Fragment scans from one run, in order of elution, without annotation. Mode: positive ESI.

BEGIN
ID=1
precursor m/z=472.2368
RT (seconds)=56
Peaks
70.014  0.312
86.049  0.364
101.028  0.168
115.046  0.524
118.046  0.206
127.049  0.190
129.064  0.447
155.049  0.238
171.045  0.184
173.027  0.207
175.088  0.166
198.097  0.721
201.097  0.300
209.067  0.212
226.095  1.000
227.083  0.165
227.098  0.215
229.095  0.185
243.088  0.282
244.072  0.188
247.109  0.226
258.090  0.183
355.150  0.206
357.169  0.300
358.160  0.567
428.256  0.182
430.258  0.167
472.241  0.528
END

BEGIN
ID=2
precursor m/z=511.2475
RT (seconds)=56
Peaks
70.014  0.114
86.013  0.054
110.029  0.072
127.049  1.000
129.066  0.099
136.039  0.077
155.048  0.954
156.046  0.166
169.070  0.049
171.046  0.117
181.069  0.066
187.080  0.481
189.059  0.055
209.067  0.089
226.095  0.049
227.083  0.049
244.111  0.184
245.094  0.054
268.111  0.172
272.149  0.056
299.015  0.051
325.139  0.151
342.155  0.048
357.166  0.383
358.168  0.065
454.222  0.286
455.227  0.057
511.248  0.350
END

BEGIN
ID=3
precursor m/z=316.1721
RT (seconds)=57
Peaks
70.014  0.332
74.009  0.037
83.996  0.122
84.034  0.056
86.050  0.250
98.931  0.044
102.012  0.064
104.991  0.115
110.030  0.179
129.065  0.122
130.012  0.080
143.083  0.251
148.026  0.078
149.025  0.266
150.027  0.037
153.069  0.094
155.049  0.054
156.070  0.058
169.102  0.059
171.082  0.163
183.084  0.050
194.973  0.066
199.084  0.060
201.099  0.042
203.076  0.047
215.116  1.000
216.119  0.135
217.095  0.148
END

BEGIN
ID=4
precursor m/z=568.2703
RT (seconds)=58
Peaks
70.014  0.193
110.031  0.132
127.049  1.000
129.065  0.122
136.038  0.081
147.043  0.103
155.048  0.944
156.048  0.123
169.070  0.071
189.059  0.219
209.067  0.081
226.096  0.088
228.075  0.079
244.108  0.619
245.102  0.101
250.096  0.075
268.110  0.202
286.123  0.317
301.134  0.110
325.136  0.147
343.150  0.084
350.119  0.068
380.183  0.083
414.189  0.427
415.192  0.088
511.247  0.293
512.245  0.108
568.270  0.665
END

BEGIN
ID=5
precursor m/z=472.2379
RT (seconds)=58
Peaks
70.014  0.270
86.049  0.274
101.027  0.133
115.046  0.396
127.049  0.159
129.064  0.393
155.049  0.186
171.046  0.221
183.085  0.146
183.120  0.169
195.049  0.172
198.097  0.604
201.095  0.139
209.067  0.236
212.078  0.175
226.096  1.000
227.044  0.179
227.098  0.137
229.096  0.158
230.092  0.150
243.086  0.344
244.070  0.192
247.110  0.220
258.090  0.175
355.149  0.189
357.166  0.266
358.161  0.489
428.252  0.236
END

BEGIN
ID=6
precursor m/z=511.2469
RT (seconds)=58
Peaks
70.014  0.200
110.030  0.084
127.049  1.000
128.052  0.103
129.065  0.111
136.039  0.075
143.048  0.060
147.043  0.060
155.049  0.950
156.047  0.107
171.047  0.103
175.090  0.052
181.067  0.075
187.080  0.607
188.081  0.055
189.059  0.065
209.068  0.054
211.083  0.051
228.076  0.072
244.108  0.242
250.098  0.080
268.110  0.195
325.137  0.238
339.155  0.058
357.168  0.345
454.224  0.256
455.224  0.081
511.247  0.346
END

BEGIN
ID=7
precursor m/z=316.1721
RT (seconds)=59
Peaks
70.014  0.436
74.010  0.062
83.998  0.063
84.033  0.069
86.050  0.201
98.933  0.041
102.012  0.061
104.992  0.104
110.030  0.094
129.065  0.095
130.013  0.047
143.082  0.187
148.027  0.053
149.025  0.265
150.030  0.043
153.069  0.073
155.051  0.040
155.086  0.034
156.069  0.060
169.103  0.050
171.083  0.195
178.999  0.041
183.085  0.058
194.974  0.037
203.077  0.064
215.115  1.000
216.118  0.104
217.095  0.082
END

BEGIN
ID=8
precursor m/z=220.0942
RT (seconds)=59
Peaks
84.033  0.120
86.049  0.087
90.008  0.104
93.024  0.040
95.004  0.078
96.037  0.039
97.978  0.073
98.931  0.967
110.029  0.042
115.993  0.061
116.946  1.000
120.042  0.130
124.036  0.255
125.041  0.050
128.011  0.033
130.028  0.039
132.007  0.045
132.065  0.074
134.960  0.694
139.965  0.039
145.043  0.044
152.973  0.350
157.979  0.050
158.026  0.043
160.064  0.052
160.972  0.045
194.990  0.045
202.080  0.065
END

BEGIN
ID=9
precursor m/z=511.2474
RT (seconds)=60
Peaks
70.014  0.222
110.030  0.072
127.049  1.000
128.051  0.104
129.064  0.104
136.040  0.051
155.048  0.850
156.048  0.142
171.047  0.140
181.069  0.075
182.055  0.056
187.080  0.472
189.059  0.059
209.068  0.070
211.082  0.064
244.108  0.152
250.096  0.054
255.125  0.061
268.110  0.176
272.151  0.062
325.137  0.207
342.154  0.050
357.164  0.383
358.167  0.085
454.224  0.314
455.223  0.060
493.233  0.067
511.248  0.333
END

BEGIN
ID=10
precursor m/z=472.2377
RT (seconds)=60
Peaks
70.014  0.330
83.997  0.169
84.034  0.118
86.049  0.263
115.046  0.425
118.047  0.173
129.065  0.434
155.050  0.216
171.045  0.191
183.083  0.136
198.098  0.479
201.098  0.176
209.067  0.118
211.119  0.115
213.063  0.116
226.095  1.000
227.042  0.200
229.096  0.181
243.087  0.211
244.072  0.168
247.106  0.138
261.100  0.218
341.132  0.175
355.149  0.171
357.165  0.199
358.159  0.391
428.257  0.221
472.244  0.444
END

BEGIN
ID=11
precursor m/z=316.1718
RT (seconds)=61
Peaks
70.014  0.326
71.018  0.034
74.010  0.067
83.997  0.048
84.033  0.085
86.049  0.194
98.932  0.033
102.011  0.039
104.991  0.093
110.029  0.078
116.946  0.035
129.064  0.086
130.012  0.049
143.083  0.097
149.026  0.271
153.069  0.108
156.070  0.043
159.045  0.036
169.103  0.069
171.082  0.257
179.000  0.046
194.973  0.063
199.081  0.090
201.097  0.047
203.077  0.042
215.115  1.000
216.117  0.110
217.093  0.040
END

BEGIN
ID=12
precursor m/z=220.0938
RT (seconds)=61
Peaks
71.901  0.045
71.994  0.041
84.033  0.037
85.017  0.037
86.049  0.116
95.007  0.040
96.038  0.046
97.981  0.100
98.931  1.000
103.011  0.058
110.029  0.059
113.021  0.032
116.946  0.724
120.041  0.176
124.037  0.173
125.040  0.042
130.028  0.090
132.006  0.044
134.960  0.527
142.051  0.104
152.972  0.432
153.977  0.035
157.044  0.036
157.980  0.035
158.029  0.069
184.067  0.076
202.083  0.065
215.001  0.039
END

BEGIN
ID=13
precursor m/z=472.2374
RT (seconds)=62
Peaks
70.014  0.308
83.997  0.161
86.049  0.249
101.027  0.149
115.047  0.427
129.065  0.326
155.049  0.150
171.046  0.167
175.090  0.146
183.120  0.194
198.097  0.417
201.096  0.163
212.079  0.148
226.095  1.000
227.044  0.129
229.096  0.155
240.076  0.131
240.114  0.118
243.087  0.195
244.071  0.219
247.108  0.194
261.100  0.192
341.136  0.177
355.149  0.160
357.164  0.223
358.162  0.419
428.256  0.302
472.240  0.403
END

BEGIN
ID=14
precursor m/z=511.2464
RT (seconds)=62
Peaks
70.014  0.192
110.030  0.059
127.049  1.000
128.053  0.058
129.064  0.064
136.040  0.063
143.049  0.058
155.049  0.820
156.047  0.130
167.051  0.052
171.045  0.111
181.067  0.074
187.080  0.431
209.068  0.091
211.082  0.049
244.108  0.242
245.091  0.079
250.097  0.133
255.122  0.056
268.112  0.188
269.116  0.049
272.151  0.060
325.137  0.166
357.165  0.325
358.168  0.075
454.224  0.253
455.223  0.069
511.247  0.315
END

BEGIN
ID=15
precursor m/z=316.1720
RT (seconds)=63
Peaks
70.014  0.412
74.010  0.062
83.996  0.073
86.049  0.128
102.012  0.048
104.991  0.080
110.030  0.068
129.064  0.061
143.084  0.083
149.025  0.191
153.068  0.101
155.049  0.035
156.070  0.053
169.102  0.057
171.082  0.193
194.975  0.037
199.081  0.060
203.077  0.036
215.114  1.000
216.118  0.094
217.094  0.038
END

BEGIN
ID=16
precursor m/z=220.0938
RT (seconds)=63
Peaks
86.049  0.073
90.008  0.064
95.004  0.074
97.979  0.104
98.931  1.000
103.011  0.059
110.029  0.039
113.020  0.050
115.994  0.052
116.945  0.812
120.042  0.284
124.037  0.233
130.028  0.125
132.008  0.129
134.960  0.713
135.963  0.036
142.052  0.059
145.945  0.039
148.042  0.039
152.974  0.345
153.977  0.062
157.044  0.061
158.029  0.101
158.963  0.067
160.970  0.045
184.067  0.077
196.987  0.037
202.082  0.101
END

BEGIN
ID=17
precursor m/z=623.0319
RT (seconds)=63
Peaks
127.049  0.071
155.049  0.078
301.134  0.043
331.941  0.066
351.946  0.041
393.961  0.171
413.968  0.110
415.963  0.117
455.980  0.134
457.978  0.039
471.216  0.037
475.990  0.143
477.984  0.280
478.982  0.036
540.003  0.783
541.007  0.090
558.014  0.251
623.032  1.000
END

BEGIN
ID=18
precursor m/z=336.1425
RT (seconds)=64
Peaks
70.014  0.053
83.997  0.076
84.034  0.064
86.013  0.284
86.049  0.064
102.011  0.031
110.031  0.067
111.012  0.034
120.042  0.567
121.045  0.058
127.048  0.072
129.028  0.042
129.064  0.080
132.064  0.078
156.043  0.052
157.027  0.058
173.098  0.032
175.042  0.052
189.059  1.000
190.063  0.075
201.097  0.040
END

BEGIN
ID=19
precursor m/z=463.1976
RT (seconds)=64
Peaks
70.014  0.100
83.996  0.106
86.049  0.725
102.012  0.307
110.029  0.179
127.047  0.152
129.064  0.210
130.013  0.120
147.043  0.157
148.027  0.120
153.034  0.099
155.048  0.099
156.045  0.183
171.047  0.147
181.068  0.126
182.018  0.122
185.028  0.102
189.060  0.112
199.044  0.194
201.097  0.416
203.042  0.112
209.069  0.114
217.058  1.000
218.063  0.123
219.110  0.270
242.079  0.405
245.056  0.969
312.142  0.116
END

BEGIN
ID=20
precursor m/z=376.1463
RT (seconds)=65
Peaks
70.014  0.294
83.997  0.320
84.034  0.052
86.049  0.344
87.993  0.076
102.012  0.113
104.010  0.131
129.064  0.153
130.013  0.109
132.996  0.102
141.066  0.067
143.083  0.112
148.027  0.111
150.024  0.205
155.085  0.059
156.069  0.083
181.033  0.053
181.068  1.000
182.071  0.096
183.083  0.098
184.070  0.053
199.081  0.117
201.097  0.627
202.100  0.071
209.068  0.346
216.101  0.055
247.090  0.515
249.086  0.054
END

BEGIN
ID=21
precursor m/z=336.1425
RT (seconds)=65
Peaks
70.014  0.042
83.997  0.058
84.033  0.040
86.013  0.346
86.050  0.084
102.012  0.047
103.011  0.031
110.029  0.059
120.042  0.576
121.042  0.040
127.049  0.041
129.026  0.077
129.064  0.087
130.014  0.047
132.065  0.053
136.024  0.035
136.041  0.058
156.043  0.042
157.027  0.074
175.041  0.060
189.059  1.000
190.060  0.085
197.101  0.032
219.109  0.037
END

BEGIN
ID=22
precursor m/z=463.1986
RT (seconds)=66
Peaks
83.998  0.121
86.050  0.598
102.012  0.269
110.030  0.175
127.048  0.136
129.064  0.219
130.012  0.166
136.042  0.087
148.025  0.092
155.049  0.104
156.045  0.119
171.046  0.150
172.032  0.096
175.090  0.112
182.016  0.120
183.088  0.099
185.028  0.107
189.058  0.107
197.100  0.088
199.045  0.145
201.097  0.290
203.040  0.101
215.116  0.135
217.058  1.000
218.063  0.109
219.110  0.215
242.078  0.495
245.056  0.728
END

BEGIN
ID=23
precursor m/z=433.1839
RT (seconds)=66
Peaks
70.014  0.333
83.997  0.219
86.013  0.281
86.050  1.000
102.012  0.212
127.013  0.189
127.049  0.396
129.065  0.317
130.013  0.257
143.047  0.211
143.083  0.241
147.042  0.203
148.027  0.368
155.049  0.529
157.065  0.171
159.044  0.251
171.046  0.408
173.026  0.266
183.086  0.282
185.064  0.184
187.042  0.224
201.097  0.563
205.058  0.243
209.067  0.151
235.073  0.173
318.116  0.618
332.134  0.248
431.211  0.148
END

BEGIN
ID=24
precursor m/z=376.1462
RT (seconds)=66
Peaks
70.014  0.412
83.997  0.304
84.033  0.128
86.049  0.410
87.993  0.057
102.011  0.202
104.009  0.108
110.029  0.074
129.065  0.088
130.011  0.079
132.995  0.146
141.067  0.069
143.083  0.160
148.026  0.074
150.024  0.241
156.068  0.092
159.042  0.070
181.068  1.000
182.071  0.129
183.085  0.063
199.082  0.103
201.097  0.589
202.100  0.069
209.067  0.425
216.099  0.097
247.091  0.479
248.093  0.088
306.091  0.066
END

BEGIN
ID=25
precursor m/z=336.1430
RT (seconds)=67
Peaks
70.014  0.051
83.997  0.039
84.033  0.048
86.013  0.307
86.050  0.074
103.011  0.061
110.031  0.042
120.041  0.601
121.045  0.030
127.049  0.057
129.064  0.045
132.065  0.054
156.044  0.048
157.028  0.069
173.101  0.031
175.042  0.031
189.059  1.000
190.063  0.077
195.046  0.038
233.105  0.033
END

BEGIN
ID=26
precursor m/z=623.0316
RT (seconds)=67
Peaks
127.048  0.076
155.049  0.071
289.927  0.047
301.135  0.042
331.939  0.083
351.948  0.064
393.960  0.133
413.968  0.104
415.965  0.107
455.981  0.134
457.977  0.045
471.213  0.044
475.988  0.161
477.984  0.284
478.983  0.036
540.002  0.773
541.005  0.117
558.015  0.271
559.018  0.041
623.032  1.000
END

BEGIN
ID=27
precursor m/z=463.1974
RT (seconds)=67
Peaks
83.997  0.173
86.050  0.616
102.012  0.447
110.031  0.125
127.049  0.120
129.065  0.178
130.012  0.204
136.039  0.147
148.029  0.099
155.050  0.138
156.044  0.154
159.047  0.109
171.046  0.120
172.032  0.088
175.043  0.092
183.083  0.092
185.027  0.091
189.063  0.100
199.044  0.177
201.096  0.339
203.041  0.121
217.059  1.000
218.061  0.121
219.111  0.237
242.079  0.252
245.057  0.705
246.059  0.129
421.213  0.122
END

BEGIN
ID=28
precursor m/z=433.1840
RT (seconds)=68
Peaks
70.015  0.290
83.998  0.142
84.033  0.147
86.014  0.371
86.049  1.000
102.012  0.148
127.013  0.155
127.049  0.381
129.064  0.335
130.013  0.263
143.047  0.252
145.027  0.230
147.042  0.212
148.026  0.307
155.049  0.450
157.028  0.149
157.065  0.157
159.045  0.189
171.046  0.413
183.083  0.214
185.029  0.147
185.063  0.163
187.042  0.298
201.097  0.640
205.057  0.160
261.127  0.142
318.115  0.758
332.133  0.369
END

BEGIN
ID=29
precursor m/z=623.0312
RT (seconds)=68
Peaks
127.048  0.071
155.048  0.088
301.133  0.048
331.940  0.062
351.949  0.053
393.961  0.142
413.968  0.086
415.964  0.093
455.982  0.124
457.978  0.036
471.213  0.037
475.988  0.168
477.984  0.290
478.983  0.038
540.003  0.713
541.004  0.086
558.014  0.246
559.017  0.043
623.032  1.000
END

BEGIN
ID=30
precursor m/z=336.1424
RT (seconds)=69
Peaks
70.014  0.045
83.997  0.043
84.033  0.055
86.013  0.285
86.049  0.069
103.012  0.036
110.029  0.051
120.041  0.622
121.045  0.045
127.052  0.038
129.027  0.048
129.065  0.039
130.013  0.036
132.065  0.047
136.038  0.048
157.028  0.046
175.040  0.042
189.059  1.000
190.064  0.057
195.049  0.032
197.102  0.037
END

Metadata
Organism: Pseudomonas fluorescens
Mass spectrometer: impact HD
Sample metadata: setting: growth temperature 28 C; medium: DSMZ medium 1; extract: water; strain: DSM 106121
Title: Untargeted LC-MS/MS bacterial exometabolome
